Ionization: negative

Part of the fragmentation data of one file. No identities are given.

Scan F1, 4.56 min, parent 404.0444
Product m/z	abundance %
61.9885	100
202.0788	13

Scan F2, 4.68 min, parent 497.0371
Product m/z	abundance %
497.0371	100

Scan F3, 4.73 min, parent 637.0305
Product m/z	abundance %
79.9573	14
637.0298	100

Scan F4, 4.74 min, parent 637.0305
Product m/z	abundance %
79.9573	15
637.0302	100

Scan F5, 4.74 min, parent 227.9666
Product m/z	abundance %
78.9189	100
227.9665	88

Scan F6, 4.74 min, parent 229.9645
Product m/z	abundance %
80.9169	100
229.9645	86

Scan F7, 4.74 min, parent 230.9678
Product m/z	abundance %
80.9169	100
186.9782	6
202.0788	5
230.9679	89

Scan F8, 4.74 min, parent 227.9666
Product m/z	abundance %
78.9189	100
227.9663	95

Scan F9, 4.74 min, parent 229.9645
Product m/z	abundance %
80.9168	100
185.9746	8
202.0788	8
203.0809	1
229.9644	98

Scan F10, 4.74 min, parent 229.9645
Product m/z	abundance %
80.9169	100
229.9645	88

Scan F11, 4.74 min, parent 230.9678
Product m/z	abundance %
80.9170	100
186.9784	6
202.0788	10
230.9682	86

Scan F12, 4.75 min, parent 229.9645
Product m/z	abundance %
80.9169	100
185.9748	3
202.0788	4
229.9646	20

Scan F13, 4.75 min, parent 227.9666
Product m/z	abundance %
78.9189	100
227.9662	20

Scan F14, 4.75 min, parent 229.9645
Product m/z	abundance %
80.9168	100
185.9747	3
202.0788	4
229.9644	16

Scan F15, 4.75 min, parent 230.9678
Product m/z	abundance %
80.9169	100
202.0788	4
230.9678	19

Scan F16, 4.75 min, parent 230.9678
Product m/z	abundance %
80.9169	100
186.9784	6
202.0788	8
230.9680	85

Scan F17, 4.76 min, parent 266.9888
Product m/z	abundance %
266.9888	100

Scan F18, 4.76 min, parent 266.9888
Product m/z	abundance %
108.0219	51
266.9893	100

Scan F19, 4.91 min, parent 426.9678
Product m/z	abundance %
426.9678	100

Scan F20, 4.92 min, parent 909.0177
Product m/z	abundance %
202.0788	2
386.9557	1
406.9610	16
426.9676	100
427.9702	2
909.0165	6

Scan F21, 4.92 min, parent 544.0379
Product m/z	abundance %
61.9884	3
123.0089	5
202.0788	10
324.0464	3
327.0338	2
356.0362	5
481.0422	100
482.0455	5

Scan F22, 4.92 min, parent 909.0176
Product m/z	abundance %
426.9678	100
427.9709	9
428.9624	4
909.0176	9

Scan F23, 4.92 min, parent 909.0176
Product m/z	abundance %
202.0788	5
216.9897	2
254.9866	2
282.9818	2
292.9836	3
386.9558	7
406.9620	24
426.9686	100
427.9712	2

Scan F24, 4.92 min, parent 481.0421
Product m/z	abundance %
481.0421	100

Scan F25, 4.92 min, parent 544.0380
Product m/z	abundance %
61.9884	18
108.0217	11
123.0088	17
202.0788	23
248.0147	7
296.0518	7
324.0463	11
327.0329	8
356.0356	23
481.0421	100

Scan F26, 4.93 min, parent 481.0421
Product m/z	abundance %
356.0359	8
481.0424	100

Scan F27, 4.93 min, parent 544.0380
Product m/z	abundance %
61.9885	3
123.0089	5
202.0788	9
324.0466	4
327.0334	2
356.0357	6
481.0422	100
482.0454	6

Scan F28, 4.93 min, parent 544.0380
Product m/z	abundance %
202.0788	10
481.0427	100

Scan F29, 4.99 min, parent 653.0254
Product m/z	abundance %
653.0255	100

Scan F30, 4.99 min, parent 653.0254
Product m/z	abundance %
79.9574	32
653.0259	100

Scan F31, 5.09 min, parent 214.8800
Product m/z	abundance %
212.8845	6
214.8800	100

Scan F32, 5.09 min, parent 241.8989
Product m/z	abundance %
239.9036	6
241.8990	100

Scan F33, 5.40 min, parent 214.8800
Product m/z	abundance %
212.8846	6
214.8800	100

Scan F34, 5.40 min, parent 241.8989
Product m/z	abundance %
239.9036	6
241.8989	100

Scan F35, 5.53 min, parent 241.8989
Product m/z	abundance %
239.9035	5
241.8989	100

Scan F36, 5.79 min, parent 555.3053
Product m/z	abundance %
61.9884	100
202.0788	4
555.3050	54

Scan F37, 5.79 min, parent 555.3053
Product m/z	abundance %
538.3152	100
539.3185	28
540.3212	6
555.3054	20

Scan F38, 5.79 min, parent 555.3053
Product m/z	abundance %
61.9884	100
202.0788	6
253.2172	4
478.2938	4
555.3051	55

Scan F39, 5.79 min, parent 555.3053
Product m/z	abundance %
61.9884	100
202.0788	5
555.3050	42

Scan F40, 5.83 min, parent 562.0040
Product m/z	abundance %
96.9601	11
115.0037	15
145.9630	23
146.9660	11
172.9914	11
196.9761	12
202.0788	100
203.0821	17
450.2625	20
538.3152	20

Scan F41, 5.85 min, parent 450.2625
Product m/z	abundance %
253.2174	96
450.2624	100

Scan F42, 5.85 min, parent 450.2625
Product m/z	abundance %
253.2175	100
450.2628	65

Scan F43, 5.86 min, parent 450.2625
Product m/z	abundance %
253.2174	100
450.2626	45

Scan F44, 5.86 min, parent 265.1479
Product m/z	abundance %
96.9602	20
202.0788	4
265.1481	100

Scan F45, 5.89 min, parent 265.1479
Product m/z	abundance %
96.9602	19
202.0788	5
265.1481	100

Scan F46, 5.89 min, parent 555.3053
Product m/z	abundance %
61.9885	100
202.0788	8
478.2941	4
555.3058	40

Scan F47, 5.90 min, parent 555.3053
Product m/z	abundance %
538.3152	100
539.3185	31
540.3210	6
555.3053	21

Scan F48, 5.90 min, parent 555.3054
Product m/z	abundance %
61.9884	100
202.0788	6
555.3051	42

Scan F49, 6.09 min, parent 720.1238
Product m/z	abundance %
96.9601	9
115.0037	13
145.9631	19
146.9659	13
172.9913	9
196.9761	10
202.0788	100
203.0821	17
656.1115	10
716.5237	15

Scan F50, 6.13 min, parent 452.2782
Product m/z	abundance %
255.2328	100
452.2778	69

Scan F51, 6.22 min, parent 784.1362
Product m/z	abundance %
115.0037	13
145.9631	21
146.9660	11
172.9914	10
196.9761	11
202.0788	100
203.0821	17
452.2782	32
716.5239	21
776.5449	15

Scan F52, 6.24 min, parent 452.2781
Product m/z	abundance %
255.2328	79
452.2780	100

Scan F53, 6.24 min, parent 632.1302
Product m/z	abundance %
632.1301	100

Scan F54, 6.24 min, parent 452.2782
Product m/z	abundance %
255.2328	76
452.2781	100

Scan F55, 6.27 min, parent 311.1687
Product m/z	abundance %
311.1688	100

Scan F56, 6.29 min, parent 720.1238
Product m/z	abundance %
145.9630	13
202.0788	77
265.1809	15
311.1687	16
478.2939	33
540.3309	44
541.3342	12
571.2891	100
572.2925	28
720.1238	12

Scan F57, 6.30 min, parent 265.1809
Product m/z	abundance %
265.1809	100

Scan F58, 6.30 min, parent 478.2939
Product m/z	abundance %
281.2489	100
478.2941	74

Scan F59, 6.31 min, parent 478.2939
Product m/z	abundance %
281.2486	100

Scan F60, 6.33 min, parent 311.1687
Product m/z	abundance %
183.0120	62
311.1685	100
